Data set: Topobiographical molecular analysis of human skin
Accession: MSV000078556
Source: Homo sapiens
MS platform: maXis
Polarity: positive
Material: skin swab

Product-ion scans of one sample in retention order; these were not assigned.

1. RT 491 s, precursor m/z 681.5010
strong (>30%): 559.4177 603.4443 681.4937
medium (5-30%): 133.0845 177.1127 365.1373 551.3235 560.4185 598.4863 599.4860 604.4465 605.4237 639.3761 672.9699

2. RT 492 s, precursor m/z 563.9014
strong (>30%): 115.0734 117.0905 157.1204 158.1264 215.1627 235.1607 311.2907 560.9150 561.4202 561.9198 563.8967
medium (5-30%): 290.7245 291.2203 389.2926

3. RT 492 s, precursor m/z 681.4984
strong (>30%): 559.4155 598.4861 603.4427
medium (5-30%): 133.0842 299.7254 337.1019 365.1351 582.4873 599.4866 600.4963 604.4462 605.4475 681.4927
weak (<5%): 300.2885

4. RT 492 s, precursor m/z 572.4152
strong (>30%): 569.4313 569.9304 570.4343 572.4109
medium (5-30%): 157.1205 206.1367 215.1631 235.1578 319.7471 560.9181 561.4172 561.9178 563.3976 563.8954

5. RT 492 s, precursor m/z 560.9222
strong (>30%): 157.1204 215.1611 235.1621 290.7216 559.4169 560.9150
medium (5-30%): 115.0740 117.0882 175.1319 262.2067 264.1790 273.2069 291.2167 511.3340

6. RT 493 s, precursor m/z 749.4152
strong (>30%): 629.4573 749.4080
medium (5-30%): 173.1517 231.1988 630.4622 648.4733
weak (<5%): 115.1111 117.0904 214.1536 269.7197 289.2379 298.7424 299.2411 649.4696

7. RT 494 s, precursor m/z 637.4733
strong (>30%): 559.4174 637.4668
medium (5-30%): 102.0696 115.0723 133.0845 524.3583 554.4615 555.4627 559.4813 560.4241 561.4178 628.9562 629.4537 635.4107

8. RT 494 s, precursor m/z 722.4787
strong (>30%): 642.5144 643.5124 647.4712
medium (5-30%): 95.0470 133.0805 229.2008 251.0223 414.4395 524.3549 625.4830 626.5191 644.5330 645.5154 719.3143

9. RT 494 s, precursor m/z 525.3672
strong (>30%): 513.8695 514.3711 521.8817 522.3831 522.8850 525.3625
medium (5-30%): 173.1529 214.1541 231.1946 243.1739 272.1959 301.2151 513.3686 523.3846

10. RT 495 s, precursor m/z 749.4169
strong (>30%): 629.4581 749.4092
medium (5-30%): 115.1114 173.1517 214.1521 231.1958 239.0858 298.7349 327.7636 347.2770 524.3643 630.4659 648.4705 649.4725

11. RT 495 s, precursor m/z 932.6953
strong (>30%): 932.6835
medium (5-30%): 173.1521 231.1928 524.3547 793.4396 794.4294
weak (<5%): 133.0897 185.9415 232.1918 497.1666 575.3842 620.9178 891.6127 914.5256

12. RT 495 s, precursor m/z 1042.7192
strong (>30%): 1042.7086
weak (<5%): 170.9941 357.1338 379.1574 523.3500 524.3574 620.4175 793.4352 860.5109 880.2278 881.4951 950.7136 1039.3478 1040.5726

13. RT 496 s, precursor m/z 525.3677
strong (>30%): 513.8702 521.8818 522.3841 522.8857 525.3624
medium (5-30%): 115.1105 173.1524 214.1545 243.1755 272.1964 513.3679 514.3724 514.8729 523.3867

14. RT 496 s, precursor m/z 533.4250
strong (>30%): 173.1523 524.9072 529.8717 530.3433 530.8400 531.3379 531.8380 533.4183
medium (5-30%): 280.1825 521.3531 521.8546 522.3548 525.4058 525.9117

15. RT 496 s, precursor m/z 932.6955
strong (>30%): 932.6867
medium (5-30%): 107.9704 115.1077 117.0870 173.1505 232.1905 399.2697 428.7145 524.3531 643.4422 660.2485 699.2822 750.4686 891.6616

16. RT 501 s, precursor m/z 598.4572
strong (>30%): 598.4526
medium (5-30%): 115.0737 157.1217 215.1617 233.1749 290.7225 589.9371 590.4387 590.9424 592.4119 596.5010
weak (<5%): 291.2198 319.7421 595.9224

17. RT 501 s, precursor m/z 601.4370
strong (>30%): 598.4501 598.9533 599.4521 601.4309
medium (5-30%): 157.1207 175.1337 215.1643 264.1803 290.7214 589.9394 590.4408 590.9409 592.4152 592.9168

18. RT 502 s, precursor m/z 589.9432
strong (>30%): 157.1206 589.9380
medium (5-30%): 117.0901 215.1622 233.1765 251.1831 264.1819 273.2082 290.7220 291.2231 293.6988 319.7453 331.2486 389.2899

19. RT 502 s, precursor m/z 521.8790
strong (>30%): 173.1530 510.8899 511.3914 513.3687 519.4036 521.8821
medium (5-30%): 115.1108 214.1547 231.1940 272.1962 511.8940 513.8710 514.3701 519.9057

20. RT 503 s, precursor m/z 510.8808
strong (>30%): 115.1105 117.0903 173.1518 214.1530 231.1935 269.7175
medium (5-30%): 233.1726 243.1767 270.2198 272.1918 289.2340 291.2149 298.7404 508.4180

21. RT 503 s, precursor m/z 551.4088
strong (>30%): 173.1528 539.9111 540.4108 542.3882 548.4224 548.9265 549.4277 551.4050
medium (5-30%): 115.1110 117.0899 231.1933 269.7175 540.9153 542.8900

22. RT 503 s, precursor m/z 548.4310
strong (>30%): 539.9122 540.4127 548.4262
medium (5-30%): 115.1110 117.0905 173.1529 231.1933 233.1736 269.7174 298.7392 299.2404 540.9136 542.3904 542.8907

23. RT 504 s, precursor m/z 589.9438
strong (>30%): 157.1201 589.9355
medium (5-30%): 115.0730 117.0904 215.1653 233.1759 262.2048 264.1785 290.7223 291.2177 319.7414 348.7674 429.2804 553.3687

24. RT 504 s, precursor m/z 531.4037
strong (>30%): 115.1115 117.0894 173.1528 175.1317 231.1927 233.1717
medium (5-30%): 99.0779 159.1351 174.1515 291.2130 349.2560 407.2974 521.8633 529.3625

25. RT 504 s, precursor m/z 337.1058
strong (>30%): 337.1029
medium (5-30%): 95.0800 109.0972 111.0809 111.1157 121.1020 128.1060 169.1947 212.1969 221.2289 303.3047 321.3137 322.3156 335.1793

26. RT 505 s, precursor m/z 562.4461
strong (>30%): 562.4406
medium (5-30%): 115.0744 173.1521 227.2004 232.1812 289.2342 539.9012 550.8776 551.3826 551.8813 553.9233 554.4267 559.3940 559.8810

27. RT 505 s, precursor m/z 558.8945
strong (>30%): 550.3725 558.8885
medium (5-30%): 175.1298 231.1954 238.2490 289.2420 307.1035 309.2029 550.8796 551.8842 553.9252 555.3956 555.8832 556.8857

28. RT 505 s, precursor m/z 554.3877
strong (>30%): 550.9022 551.4044 551.9063 554.3834
medium (5-30%): 173.1523 185.1351 214.1533 231.1935 243.1754 301.2164 542.3894 542.8919 543.3931 552.4056

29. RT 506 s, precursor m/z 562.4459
strong (>30%): 562.4407
medium (5-30%): 173.1527 233.1740 289.2381 551.3754 553.9275 554.4301 554.9222 558.8939 559.3816 559.8851 560.3619
weak (<5%): 550.8757 560.8793

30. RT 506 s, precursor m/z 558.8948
strong (>30%): 550.3786 558.8916
medium (5-30%): 115.1087 173.1531 175.1318 231.1933 249.0615 280.1811 550.8802 551.3819 551.8832 553.9296 554.4336 555.3848

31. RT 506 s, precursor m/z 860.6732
strong (>30%): 860.6642
medium (5-30%): 173.1519 195.1012 236.9191 243.1751 260.7153 272.2000 534.3799 553.3776 700.9865 843.6350
weak (<5%): 157.0839 713.5599 858.6537

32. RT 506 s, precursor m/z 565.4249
strong (>30%): 554.4291 562.4422 562.9410 563.4444 565.4197
medium (5-30%): 117.0898 173.1531 231.1931 539.9174 540.4178 553.9206 554.9264 562.3719 562.8579

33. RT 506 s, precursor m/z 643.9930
strong (>30%): 117.0944 131.1070 189.1501 634.9744 636.8173 637.4460 642.4726 643.9885
medium (5-30%): 132.1107 140.0290 233.1718 306.7344 337.2755 338.2694

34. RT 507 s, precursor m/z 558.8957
strong (>30%): 550.3774 558.8899
medium (5-30%): 115.1110 173.1532 231.1942 251.1618 289.2350 367.2465 550.8778 551.3753 551.8781 553.9297 554.4316 555.3863

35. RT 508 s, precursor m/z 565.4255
strong (>30%): 554.4302 562.3707 562.4412 562.9432 563.4450 565.4214
medium (5-30%): 115.1087 233.1750 539.9144 542.3923 553.9302 554.9285 561.8687 562.8662

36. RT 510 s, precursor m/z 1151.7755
strong (>30%): 1083.7712 1084.7798
medium (5-30%): 367.1335 431.3245 552.8707 553.3727 1085.7755 1086.7893 1099.7612 1149.8691 1151.7686
weak (<5%): 1061.7582 1063.8507 1084.4968

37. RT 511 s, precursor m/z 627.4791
strong (>30%): 553.3788 618.9605 627.4735
medium (5-30%): 115.0748 157.1201 159.1114 215.1703 358.6612 553.8837 554.8926 571.3463 619.4514 619.9651 620.4565

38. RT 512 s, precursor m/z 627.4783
strong (>30%): 627.4736
medium (5-30%): 157.1219 553.3775 553.8846 618.9584 619.4625 619.9648
weak (<5%): 115.0737 233.1695 290.7226 389.2859 554.3846 621.4435 624.9344

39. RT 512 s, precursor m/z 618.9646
strong (>30%): 157.1215 618.9575
medium (5-30%): 206.1362 215.1635 233.1716 264.1800 273.2016 290.7218 319.7417 331.2482 348.7689 406.8053 553.3807 553.8780

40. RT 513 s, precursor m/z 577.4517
strong (>30%): 568.9346 577.4472
medium (5-30%): 115.1109 117.0919 173.1522 175.1318 231.1954 233.1744 298.7369 539.9123 569.4336 569.9360 571.4095 571.9146

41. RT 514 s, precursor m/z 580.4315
strong (>30%): 115.1104 568.9328 569.4328 569.9343 577.4468 577.9478 578.4506 580.4275
medium (5-30%): 173.1522 214.1544 231.1944 570.4368 571.4102 571.9124

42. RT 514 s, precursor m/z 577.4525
strong (>30%): 568.9335 577.4476
medium (5-30%): 115.1109 117.0910 173.1522 231.1949 233.1737 269.7171 298.7371 569.4372 569.9360 570.4343 571.4101 571.9133

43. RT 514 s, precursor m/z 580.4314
strong (>30%): 568.9334 569.4352 577.4465 577.9479 578.4507 580.4252
medium (5-30%): 115.1105 117.0909 173.1519 231.1947 269.7189 569.9367 571.4093 571.9138

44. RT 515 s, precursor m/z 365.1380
strong (>30%): 365.1350
weak (<5%): 115.1107 116.9825 225.0152 243.0984 311.2987 323.1429 363.1593

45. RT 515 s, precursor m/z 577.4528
strong (>30%): 568.9332 577.4465
medium (5-30%): 173.1532 569.4352 569.9347 571.4109
weak (<5%): 115.1110 117.0901 231.1942 233.1743 269.7184 298.7389 327.7602 571.9119

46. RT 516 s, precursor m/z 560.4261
strong (>30%): 115.1110 173.1526 175.1314 231.1928 233.1738 557.4373 558.4409
medium (5-30%): 117.0907 174.1539 232.1861 291.2163 349.2584 407.2982 558.8885

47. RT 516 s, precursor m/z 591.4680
strong (>30%): 591.4617
medium (5-30%): 231.1963 582.9500 583.4523 583.9445 587.9122 588.4109 588.9100 589.4077 589.8771
weak (<5%): 115.1108 173.1522 569.4312 579.3869

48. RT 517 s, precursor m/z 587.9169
strong (>30%): 587.9111
medium (5-30%): 115.1120 173.1520 231.1938 309.2025 568.9349 579.3986 579.9028 582.9497 583.4532 584.4142 585.9532
weak (<5%): 580.3924 580.8978

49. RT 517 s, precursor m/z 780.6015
strong (>30%): 780.5914
medium (5-30%): 115.1105 117.0899 173.1518 233.1783 772.0807
weak (<5%): 115.0744 175.1328 231.1944 337.1070 365.1344 369.2542 371.2511 772.5709

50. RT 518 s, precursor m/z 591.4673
strong (>30%): 591.4627
medium (5-30%): 173.1512 582.9480 583.4471 588.4057 588.8923 588.9037 589.4082
weak (<5%): 117.0900 231.1915 569.4271 583.9554 587.9128 589.8824

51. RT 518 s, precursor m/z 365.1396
strong (>30%): 365.1357
weak (<5%): 169.0422 175.1503 179.1805 250.9878 259.2407 333.1695

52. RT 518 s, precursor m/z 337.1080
strong (>30%): 337.1041
medium (5-30%): 92.0569 134.9980 142.1165 145.0983 163.1136 237.2191 295.0201 295.1840 334.9537 335.2114

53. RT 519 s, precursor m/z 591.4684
strong (>30%): 591.4633
medium (5-30%): 582.9470 583.4486 587.9101 588.3937 588.9050 589.8778
weak (<5%): 115.1103 173.1527 568.9411 569.4404 579.8948 583.9520 589.4016

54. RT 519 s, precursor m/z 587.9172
strong (>30%): 587.9109
medium (5-30%): 115.1107 117.0903 173.1534 231.1946 280.1836 579.3957 579.8936 580.3990 582.9492 583.4550 584.4043
weak (<5%): 309.1982 584.9103

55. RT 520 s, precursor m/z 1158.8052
strong (>30%): 1158.7943
weak (<5%): 577.9672 582.4047 583.4109 758.5671 830.8037 1129.2426 1141.5087

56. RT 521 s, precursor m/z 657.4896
strong (>30%): 337.2722 338.2762 339.2876 601.5180 602.5198 619.5287
medium (5-30%): 117.0902 175.1320 233.1721 263.2402 340.2919 358.3015 620.5334 637.5341

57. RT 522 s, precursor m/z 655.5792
strong (>30%): 337.2727 339.2872 601.5178 619.5275
medium (5-30%): 121.0999 157.1199 235.1588 263.2362 338.2778 340.2882 357.2951 582.9034 602.5212 620.5290

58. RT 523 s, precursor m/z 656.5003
strong (>30%): 337.2731 339.2872 656.4954
medium (5-30%): 157.1210 340.2868 582.4045 582.8989 601.5173 602.5218 619.5302 637.5391 638.5396 647.9839 648.4753

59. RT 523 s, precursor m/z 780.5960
strong (>30%): 780.5919
medium (5-30%): 115.1109 117.0910 173.1530 231.1970 233.1730 582.3997 582.9017 772.5865
weak (<5%): 175.1330 371.2321 597.4775 677.5093 777.5627

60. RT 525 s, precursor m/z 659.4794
strong (>30%): 656.4937 656.9968 657.4963 659.4721
medium (5-30%): 117.0898 157.1220 215.1602 233.1730 495.2641 582.3997 582.9014 647.9807 648.4837 648.9828

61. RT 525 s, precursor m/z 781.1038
strong (>30%): 781.0947
medium (5-30%): 108.0856 115.1116 117.0893 173.1527 175.1310 231.1941 233.1745
weak (<5%): 157.1212 269.7181 582.4042 583.3989 772.0861 777.5307

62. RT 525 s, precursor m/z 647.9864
strong (>30%): 157.1205 290.7212 582.4018 647.9767
medium (5-30%): 115.0753 117.0893 158.1260 175.1326 215.1626 250.1953 262.2033 273.2059 389.2740 582.9039

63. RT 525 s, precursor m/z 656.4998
strong (>30%): 656.4955
medium (5-30%): 157.1217 582.3998 647.9775 648.4803 654.4664
weak (<5%): 117.0916 215.1632 233.1743 273.2059 582.9030 648.9844 649.4801 653.9606

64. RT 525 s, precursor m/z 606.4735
strong (>30%): 606.4671
medium (5-30%): 115.1108 117.0900 173.1522 597.9536 598.4559 598.9594 600.4321
weak (<5%): 231.1928 233.1720 269.7209 298.7406 299.2416 327.7564

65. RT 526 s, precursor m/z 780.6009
strong (>30%): 780.5934
medium (5-30%): 115.1116 117.0895 173.1522 175.1320
weak (<5%): 231.1938 233.1731 289.2350 291.2112 365.1317 772.0722 772.5696 773.0753 776.5404

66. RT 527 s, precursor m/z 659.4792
strong (>30%): 656.4946 656.9972 657.4953 659.4734
medium (5-30%): 117.0890 157.1206 215.1621 233.1728 495.2645 647.9811 648.4771 650.4589
weak (<5%): 551.3279 648.9899

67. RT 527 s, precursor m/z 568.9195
strong (>30%): 115.1106 173.1529 231.1950 269.7176 298.7384
medium (5-30%): 117.0907 175.1314 214.1544 233.1737 243.1748 270.2203 272.1954 327.7607 405.3176

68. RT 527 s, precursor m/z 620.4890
strong (>30%): 620.4829
medium (5-30%): 173.1519 611.9674 612.4768 616.9319 617.4335 617.9359 618.4337 618.9164
weak (<5%): 175.1291 233.1717 405.3157 598.4530 608.4213

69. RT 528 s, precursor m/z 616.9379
strong (>30%): 616.9312
medium (5-30%): 115.1112 173.1529 231.1950 579.4067 582.3977 582.9003 597.9549 608.4189 608.9244 609.4199 611.9695 612.4640 613.4309

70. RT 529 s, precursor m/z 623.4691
strong (>30%): 620.4827 620.9840 621.4866 623.4630
medium (5-30%): 173.1526 611.9701 612.4699 619.9116
weak (<5%): 117.0899 231.1965 289.2359 597.9561 612.9727 620.4117

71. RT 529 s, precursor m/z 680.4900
strong (>30%): 383.1388 439.2001 495.2646 611.4193 612.4254 663.4530 664.4595
medium (5-30%): 175.1305 327.0808 384.1440 440.2050 611.9229 627.4100 665.4709

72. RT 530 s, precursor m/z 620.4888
strong (>30%): 620.4835
medium (5-30%): 173.1520 611.9706 612.4719 616.9323 617.4344 617.9318 618.4243
weak (<5%): 115.1108 117.0901 231.1928 289.2375 597.9539 608.9211

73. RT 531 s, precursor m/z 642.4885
strong (>30%): 611.4220 611.9215 642.4818
medium (5-30%): 117.0914 173.1501 598.4568 608.9087 612.4279 612.9165 633.9522 634.4590 639.9330 640.4035 640.9031

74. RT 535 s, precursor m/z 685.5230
strong (>30%): 611.4222 685.5150
medium (5-30%): 157.1219 215.1618 233.1740 609.4557 611.9238 612.4299 648.3844 676.9979 677.4984 681.8797 683.4937 683.8920

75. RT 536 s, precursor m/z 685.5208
strong (>30%): 611.9268 685.5146
medium (5-30%): 157.1190 611.4227 612.4254 612.9301 677.0008 678.0078 682.9813 683.4907
weak (<5%): 645.4036 645.4407 677.4986 683.9896

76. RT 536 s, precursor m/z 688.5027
strong (>30%): 611.4225 611.9249 685.5150 686.0172 686.5193 688.4943
medium (5-30%): 115.0751 157.1216 322.2216 612.4225 647.3919 677.0035 677.5095 678.4944

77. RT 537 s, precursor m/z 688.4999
strong (>30%): 685.5148 686.0152 686.5192 688.4958
medium (5-30%): 99.0795 157.1219 175.1298 215.1621 290.7260 611.4226 611.9226 677.0020 678.0048 685.4596

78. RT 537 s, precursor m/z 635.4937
strong (>30%): 635.4890
medium (5-30%): 117.0922 173.1511 597.9507 626.9744 627.4739 627.9735 629.4481
weak (<5%): 101.0947 231.1954 233.1746 291.2185 298.7367 327.7667

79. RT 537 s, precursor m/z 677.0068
strong (>30%): 157.1214 611.4197 676.9972
medium (5-30%): 173.1535 175.1313 215.1626 233.1746 321.2417 611.9269 612.4236 673.4581 673.5253 673.9827 674.9825

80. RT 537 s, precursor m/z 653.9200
strong (>30%): 611.4246 611.9251 653.9106
medium (5-30%): 339.2889 355.2805 612.4295 619.5273 619.9222 628.3954 629.3960 637.5386 650.8932 651.9089 651.9795

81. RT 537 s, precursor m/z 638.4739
strong (>30%): 635.4885 635.9901 636.4923 638.4678
medium (5-30%): 115.1111 117.0892 173.1514 231.1951 269.7144 611.4240 611.9265 626.9736 627.4747 628.4781

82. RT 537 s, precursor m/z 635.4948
strong (>30%): 635.4896
medium (5-30%): 115.1108 117.0900 173.1520 626.9749 627.4785
weak (<5%): 175.1304 231.1926 233.1722 269.7170 298.7385 327.7582 627.9768 629.4509

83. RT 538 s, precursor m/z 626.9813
strong (>30%): 173.1525 233.1717 623.4633 623.9652 624.4662 626.9744
medium (5-30%): 115.1111 117.0907 231.1954 269.7155 298.7388 597.9521 622.9579 625.1304

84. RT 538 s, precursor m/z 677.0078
strong (>30%): 157.1223 233.1744 290.7213 321.2412 340.2961 611.4210 611.9208 612.4184 673.5171 673.9799 674.4771 675.4813 676.9982
medium (5-30%): 657.5595

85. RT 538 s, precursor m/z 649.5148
strong (>30%): 646.4516 649.5051
medium (5-30%): 209.0235 249.0638 291.2213 611.4184 611.9213 612.4212 625.9148 626.9064 628.4062 645.9486 646.9608 647.4529

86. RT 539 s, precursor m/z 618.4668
strong (>30%): 173.1532 611.9679 616.9318
medium (5-30%): 115.1102 117.0905 231.1935 233.1739 289.2355 291.2140 597.9489 608.4216 608.9182 609.4180 612.4700

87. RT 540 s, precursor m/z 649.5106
strong (>30%): 649.5040
medium (5-30%): 173.1523 645.9508 646.4517 646.9517 647.4490
weak (<5%): 115.1111 117.0923 174.1537 231.1944 233.1728 640.9913 641.4865 647.9467

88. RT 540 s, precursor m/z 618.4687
strong (>30%): 115.1112 117.0894 173.1523 175.1320 231.1953 233.1731 616.9323
medium (5-30%): 174.1556 234.1774 291.2130 349.2568 407.2996 611.9714 612.4702

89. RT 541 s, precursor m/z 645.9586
strong (>30%): 645.9531
medium (5-30%): 115.1098 117.0893 173.1521 637.4427 637.9423 638.4377 640.9909 641.4955 641.9437 642.4539
weak (<5%): 231.1981 612.4331 641.9884

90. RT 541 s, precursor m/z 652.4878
strong (>30%): 649.5046 650.0064 650.5063 652.4833
medium (5-30%): 173.1531 641.4938 649.4308
weak (<5%): 115.1116 117.0908 231.1929 626.9766 640.9895 648.9325 650.4426

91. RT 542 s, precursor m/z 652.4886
strong (>30%): 649.5043 650.0062 650.5079 652.4830
medium (5-30%): 115.1105 173.1519 641.4907 648.9327
weak (<5%): 117.0898 231.1917 640.9914 641.9938 649.4285 649.9324
